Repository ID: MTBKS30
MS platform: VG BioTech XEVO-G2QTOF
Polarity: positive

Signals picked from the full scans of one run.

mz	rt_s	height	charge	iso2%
112.518	549	2.8e2	-	-
532.341	550	3.2e2	-	-
355.275	550	1.9e2	-	-
223.986	550	1.5e2	-	-
287.123	550	1.2e2	-	-
261.222	550	7.4e2	1	-
497.313	550	3.0e2	-	-
186.980	550	2.6e2	-	-
277.137	550	1.8e2	-	-
286.126	551	2.7e2	-	-
269.151	551	2.5e2	-	-
243.211	551	2.4e2	-	-
560.390	551	1.3e2	-	-
335.259	551	4.3e2	-	-
554.290	551	1.5e2	-	-
553.270	552	6.6e2	-	-
279.235	552	2.8e2	-	-
188.955	552	1.6e2	-	-
130.050	552	1.6e2	-	-
279.231	553	4.2e2	-	-
148.060	553	1.5e2	-	-
121.066	553	1.5e2	-	-
169.086	554	1.8e2	-	-
188.959	554	1.3e2	-	-
156.987	554	2.1e2	-	-
102.033	554	1.3e2	-	-
171.147	554	1.3e2	-	-
111.523	555	2.8e2	-	-
255.230	555	2.6e2	-	-
195.996	555	1.5e2	-	-
186.984	555	2.7e2	-	-
141.982	555	2.3e2	-	-
147.930	556	2.0e2	-	-
158.962	556	1.8e2	-	-
131.532	556	1.8e2	-	-
624.281	556	1.5e2	-	-
140.994	556	1.4e2	-	-
94.047	556	1.3e2	-	-
91.506	556	2.1e2	-	-
223.990	556	1.6e2	-	-
111.520	557	5.6e2	-	-
224.162	557	1.5e2	-	-
110.019	557	3.6e2	-	-
94.044	557	2.2e2	-	-
169.081	557	1.6e2	-	-
281.242	557	1.3e2	-	-
113.016	558	2.8e2	-	-
153.127	558	1.2e2	-	-
163.038	558	1.7e2	-	-
158.959	558	1.6e2	-	-
142.120	558	1.4e2	-	-
184.986	559	6.9e2	-	-
141.984	559	2.8e2	-	-
279.240	559	1.2e2	-	-
520.342	559	5.9e2	-	-
160.098	559	2.3e2	-	-
624.300	559	1.2e2	-	-
224.168	559	1.7e2	-	-
521.336	559	1.5e2	-	-
186.980	559	2.8e2	-	-
149.930	560	1.6e2	-	-
90.503	560	2.1e2	-	-
138.090	560	1.2e2	-	-
169.084	560	3.1e2	-	-
186.983	560	2.5e2	-	-
176.090	560	1.4e2	-	-
182.961	560	1.2e2	-	-
521.349	560	1.2e2	-	-
91.502	561	1.9e2	-	-
188.955	561	1.4e2	-	-
227.202	561	1.5e2	-	-
102.033	561	1.4e2	-	-
223.988	561	1.7e2	-	-
335.193	561	1.3e2	-	-
130.049	561	1.9e2	-	-
297.240	562	1.7e2	-	-
112.518	562	3.0e2	-	-
284.910	562	1.5e2	-	-
163.041	562	1.4e2	-	-
255.232	564	1.8e2	-	-
188.957	564	1.3e2	-	-
140.997	564	1.4e2	-	-
224.169	564	1.4e2	-	-
279.232	564	2.8e2	-	-
652.259	564	1.8e2	-	-
121.066	564	1.7e2	-	-
227.197	564	1.2e2	-	-
653.263	565	2.8e2	-	-
353.269	565	1.8e2	-	-
223.985	565	1.8e2	-	-
381.076	565	1.5e2	-	-
140.993	565	1.4e2	-	-
623.254	565	3.4e2	-	-
169.086	565	2.6e2	-	-
131.533	565	1.8e2	-	-
158.960	565	1.7e2	-	-
141.983	565	1.6e2	-	-
99.512	565	1.3e2	-	-
190.956	565	1.6e2	-	-
153.129	565	1.6e2	-	-
297.236	565	1.5e2	-	-
148.059	565	1.2e2	-	-
281.246	566	2.2e2	-	-
163.037	566	1.9e2	-	-
176.091	566	1.2e2	-	-
224.166	566	1.6e2	-	-
147.932	566	1.4e2	-	-
130.050	566	2.5e2	-	-
223.991	566	2.1e2	-	-
91.009	566	1.2e2	-	-
160.096	566	1.9e2	-	-
156.991	566	1.5e2	-	-
342.300	567	1.3e2	-	-
113.015	567	2.4e2	-	-
186.986	567	2.2e2	-	-
186.981	567	2.9e2	-	-
381.084	567	1.9e2	-	-
297.242	567	1.4e2	-	-
112.518	568	2.9e2	-	-
279.233	568	2.7e2	-	-
130.053	568	1.5e2	-	-
90.506	568	4.9e2	-	-
131.532	568	1.8e2	-	-
624.288	568	1.2e2	-	-
151.032	569	1.3e2	-	-
609.276	569	1.7e2	-	-
169.082	569	2.7e2	-	-
142.123	569	1.8e2	-	-
141.978	569	1.2e2	-	-
281.246	570	2.5e2	-	-
113.015	570	2.3e2	-	-
653.257	570	2.2e2	-	-
608.296	570	1.2e2	-	-
140.995	570	2.4e2	-	-
652.247	570	1.7e2	-	-
188.960	570	1.5e2	-	-
90.507	571	3.6e2	-	-
158.962	571	1.6e2	-	-
94.046	571	1.4e2	-	-
608.282	571	1.3e2	-	-
131.535	572	1.9e2	-	-
279.236	572	3.1e2	-	-
186.985	572	2.5e2	-	-
110.021	572	1.8e2	-	-
114.014	572	1.3e2	-	-
151.032	572	1.3e2	-	-
195.992	572	1.7e2	-	-
284.915	572	1.4e2	-	-
91.502	572	2.6e2	-	-
190.958	574	1.6e2	-	-
624.296	575	1.2e2	-	-
182.961	575	1.2e2	-	-
151.031	575	1.6e2	-	-
148.061	576	1.4e2	-	-
608.287	576	1.2e2	-	-
281.243	576	1.9e2	-	-
110.018	576	1.7e2	-	-
176.095	576	1.8e2	-	-
279.230	576	1.9e2	-	-
132.530	576	1.7e2	-	-
142.123	576	1.5e2	-	-
90.509	577	2.2e2	-	-
449.105	577	1.3e2	-	-
160.097	577	1.3e2	-	-
354.410	577	3.1e2	-	-
149.929	577	1.9e2	-	-
182.959	577	1.3e2	-	-
224.164	578	2.1e2	-	-
169.085	578	2.3e2	-	-
141.981	578	2.2e2	-	-
91.500	578	1.8e2	-	-
131.535	578	1.3e2	-	-
140.997	578	1.8e2	-	-
284.911	578	1.8e2	-	-
113.016	578	2.8e2	-	-
354.402	578	2.4e2	-	-
295.227	578	1.2e2	-	-
279.233	579	2.0e2	-	-
158.960	579	1.7e2	-	-
131.533	579	1.5e2	-	-
156.989	579	2.2e2	-	-
611.161	579	1.2e2	-	-
188.959	579	2.4e2	-	-
91.502	579	2.6e2	-	-
354.415	579	2.0e2	-	-
110.020	580	2.0e2	-	-
151.035	580	1.9e2	-	-
160.094	580	1.2e2	-	-
223.990	580	2.1e2	-	-
482.335	580	1.6e2	-	-
121.066	580	1.4e2	-	-
176.093	580	1.8e2	-	-
163.042	580	1.7e2	-	-
255.233	581	4.2e2	-	-
224.164	581	2.1e2	-	-
279.245	581	1.5e2	-	-
160.099	582	1.3e2	-	-
176.090	582	1.2e2	-	-
223.984	582	1.9e2	-	-
190.955	582	1.4e2	-	-
